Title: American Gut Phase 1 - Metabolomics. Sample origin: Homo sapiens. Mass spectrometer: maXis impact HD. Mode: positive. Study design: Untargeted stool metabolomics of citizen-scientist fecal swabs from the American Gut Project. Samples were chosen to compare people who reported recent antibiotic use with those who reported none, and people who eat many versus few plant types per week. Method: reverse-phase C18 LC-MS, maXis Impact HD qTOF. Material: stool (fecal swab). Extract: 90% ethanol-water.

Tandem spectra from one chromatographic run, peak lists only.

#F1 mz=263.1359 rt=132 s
mz 86.0970 abund 7
mz 155.0397 abund 7
mz 190.8629 abund 7
mz 193.0594 abund 8
mz 193.0794 abund 13
mz 195.9620 abund 7
mz 202.0997 abund 7
mz 240.9875 abund 6
mz 261.1299 abund 100
mz 263.1325 abund 24

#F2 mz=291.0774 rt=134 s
mz 115.9976 abund 7
mz 146.9553 abund 8
mz 160.0555 abund 8
mz 189.0337 abund 8
mz 207.0504 abund 9
mz 243.1489 abund 15
mz 244.0397 abund 8
mz 245.9052 abund 7
mz 289.0878 abund 89
mz 291.0784 abund 100

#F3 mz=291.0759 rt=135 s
mz 81.0326 abund 5
mz 128.9519 abund 6
mz 133.0190 abund 7
mz 155.9669 abund 5
mz 221.0719 abund 7
mz 231.0764 abund 8
mz 267.0444 abund 6
mz 282.8849 abund 5
mz 283.1204 abund 7
mz 289.0903 abund 100

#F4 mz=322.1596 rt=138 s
mz 106.0422 abund 7
mz 124.0739 abund 18
mz 136.0714 abund 18
mz 164.0692 abund 44
mz 172.0154 abund 7
mz 182.0798 abund 100
mz 190.0882 abund 8
mz 302.0807 abund 7
mz 303.1419 abund 48
mz 304.1407 abund 17

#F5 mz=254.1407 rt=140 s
mz 85.1001 abund 8
mz 133.0822 abund 8
mz 149.0411 abund 6
mz 193.0322 abund 6
mz 194.0801 abund 7
mz 203.1393 abund 10
mz 212.9014 abund 7
mz 239.1451 abund 11
mz 239.7788 abund 9
mz 254.1387 abund 100

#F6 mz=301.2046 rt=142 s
mz 89.0591 abund 21
mz 133.0849 abund 23
mz 177.1120 abund 12
mz 195.1210 abund 4
mz 283.1740 abund 100
mz 284.1774 abund 11

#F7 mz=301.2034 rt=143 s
mz 89.0592 abund 25
mz 133.0844 abund 24
mz 177.1124 abund 15
mz 283.1747 abund 100
mz 284.1770 abund 12
mz 285.1808 abund 4

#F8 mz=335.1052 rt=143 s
mz 115.0090 abund 5
mz 159.0300 abund 6
mz 181.0734 abund 7
mz 189.0050 abund 6
mz 207.0537 abund 10
mz 221.0649 abund 7
mz 231.0555 abund 5
mz 251.0787 abund 9
mz 333.1089 abund 29
mz 335.1028 abund 100

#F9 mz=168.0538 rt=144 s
mz 84.9589 abund 10
mz 113.0330 abund 4
mz 126.0451 abund 20
mz 139.0531 abund 19
mz 143.9967 abund 5
mz 148.0560 abund 13
mz 151.0999 abund 6
mz 155.0462 abund 14
mz 162.0082 abund 6
mz 168.0533 abund 100

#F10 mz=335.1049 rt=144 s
mz 207.0528 abund 3
mz 217.1186 abund 4
mz 233.0668 abund 8
mz 275.1050 abund 20
mz 276.1133 abund 5
mz 277.0966 abund 7
mz 307.7188 abund 4
mz 333.1161 abund 100
mz 335.1045 abund 50

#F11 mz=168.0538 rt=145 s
mz 84.9592 abund 4
mz 89.0577 abund 4
mz 116.9628 abund 8
mz 126.0436 abund 14
mz 132.9290 abund 5
mz 139.0518 abund 11
mz 144.0014 abund 6
mz 154.0562 abund 4
mz 155.0344 abund 8
mz 168.0533 abund 100

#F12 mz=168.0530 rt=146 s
mz 81.0682 abund 9
mz 84.9562 abund 9
mz 95.0271 abund 9
mz 102.9669 abund 8
mz 117.0391 abund 9
mz 126.0416 abund 13
mz 143.9939 abund 11
mz 148.0550 abund 12
mz 151.0978 abund 15
mz 168.0551 abund 100

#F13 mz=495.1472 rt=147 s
mz 142.0846 abund 8
mz 215.0694 abund 9
mz 256.9044 abund 12
mz 265.1115 abund 8
mz 283.0361 abund 8
mz 300.1855 abund 9
mz 358.0356 abund 9
mz 363.1260 abund 10
mz 411.0002 abund 10
mz 495.1483 abund 100

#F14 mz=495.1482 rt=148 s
mz 253.0294 abund 7
mz 266.0040 abund 7
mz 267.1196 abund 8
mz 308.0140 abund 8
mz 368.9434 abund 6
mz 375.1896 abund 9
mz 451.2212 abund 6
mz 458.0737 abund 7
mz 492.5545 abund 11
mz 495.1491 abund 100

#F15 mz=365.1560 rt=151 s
mz 207.0509 abund 3
mz 229.0481 abund 3
mz 229.8495 abund 3
mz 305.1559 abund 10
mz 363.1618 abund 100
mz 365.1580 abund 88

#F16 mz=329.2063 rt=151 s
mz 89.0589 abund 100
mz 90.0633 abund 4
mz 133.0848 abund 93
mz 134.0879 abund 14
mz 177.1115 abund 41
mz 195.1188 abund 3
mz 221.1345 abund 6
mz 239.1466 abund 7
mz 283.1745 abund 6
mz 327.2018 abund 89

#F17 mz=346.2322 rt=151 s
mz 89.0589 abund 40
mz 90.0622 abund 3
mz 133.0850 abund 41
mz 134.0878 abund 4
mz 177.1104 abund 19
mz 221.1388 abund 4
mz 327.2013 abund 100
mz 328.2048 abund 32
mz 329.2047 abund 5
mz 344.2275 abund 7

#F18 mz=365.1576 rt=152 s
mz 305.1565 abund 15
mz 363.1621 abund 100
mz 365.1602 abund 10

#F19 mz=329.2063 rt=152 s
mz 89.0590 abund 100
mz 90.0619 abund 10
mz 133.0846 abund 93
mz 134.0891 abund 10
mz 177.1117 abund 43
mz 178.1152 abund 7
mz 221.1360 abund 9
mz 239.1485 abund 10
mz 283.1732 abund 7
mz 327.2009 abund 94

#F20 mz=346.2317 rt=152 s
mz 89.0587 abund 38
mz 133.0849 abund 39
mz 134.0888 abund 4
mz 177.1116 abund 18
mz 221.1367 abund 3
mz 239.1482 abund 4
mz 327.2012 abund 100
mz 328.2040 abund 26
mz 329.2067 abund 5
mz 344.2253 abund 5

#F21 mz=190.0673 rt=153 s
mz 126.0452 abund 8
mz 139.0513 abund 10
mz 145.0172 abund 4
mz 148.0556 abund 3
mz 152.0577 abund 3
mz 158.0228 abund 3
mz 161.0639 abund 23
mz 163.0284 abund 4
mz 167.9771 abund 3
mz 190.0657 abund 100

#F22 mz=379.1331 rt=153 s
mz 189.0412 abund 3
mz 277.0963 abund 4
mz 319.1345 abund 22
mz 377.1407 abund 100
mz 379.1333 abund 45

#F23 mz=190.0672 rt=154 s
mz 101.0250 abund 5
mz 125.0351 abund 7
mz 126.0408 abund 7
mz 139.0483 abund 12
mz 148.0155 abund 4
mz 152.0563 abund 5
mz 152.9812 abund 5
mz 161.0642 abund 40
mz 168.0538 abund 13
mz 190.0662 abund 100

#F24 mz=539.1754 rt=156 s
mz 245.1152 abund 7
mz 265.0788 abund 7
mz 294.9373 abund 7
mz 356.0027 abund 7
mz 378.0449 abund 8
mz 419.2262 abund 14
mz 437.2402 abund 8
mz 439.2279 abund 10
mz 445.2115 abund 7
mz 539.1765 abund 100

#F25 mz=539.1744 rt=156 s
mz 123.0778 abund 10
mz 243.1273 abund 16
mz 358.1140 abund 10
mz 385.9701 abund 11
mz 400.9445 abund 9
mz 419.2177 abund 16
mz 439.2412 abund 16
mz 491.5637 abund 10
mz 523.6104 abund 11
mz 539.1732 abund 100

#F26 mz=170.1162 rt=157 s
mz 124.0746 abund 8
mz 125.9622 abund 8
mz 129.9216 abund 5
mz 151.0733 abund 7
mz 152.1056 abund 10
mz 153.0216 abund 6
mz 170.1153 abund 100

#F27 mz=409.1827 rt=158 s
mz 121.1014 abund 3
mz 143.0402 abund 3
mz 189.0436 abund 3
mz 194.0331 abund 3
mz 211.0499 abund 4
mz 244.9455 abund 3
mz 297.1695 abund 3
mz 391.1960 abund 5
mz 407.1913 abund 22
mz 409.1818 abund 100

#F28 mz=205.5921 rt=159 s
mz 126.0450 abund 17
mz 139.0551 abund 28
mz 145.0174 abund 11
mz 152.0579 abund 21
mz 161.0641 abund 100
mz 163.0261 abund 29
mz 177.0468 abund 16
mz 181.0375 abund 10
mz 183.0757 abund 94
mz 189.0420 abund 38

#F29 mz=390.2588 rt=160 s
mz 89.0590 abund 35
mz 133.0851 abund 36
mz 177.1114 abund 20
mz 221.1379 abund 4
mz 327.2009 abund 3
mz 371.2267 abund 100
mz 372.2300 abund 24
mz 373.2330 abund 4
mz 388.2526 abund 17

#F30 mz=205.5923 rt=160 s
mz 126.0437 abund 10
mz 139.0499 abund 17
mz 145.0162 abund 12
mz 152.0596 abund 4
mz 161.0645 abund 35
mz 181.0372 abund 16
mz 183.0776 abund 100
mz 184.0770 abund 7
mz 185.8821 abund 4
mz 189.0459 abund 28
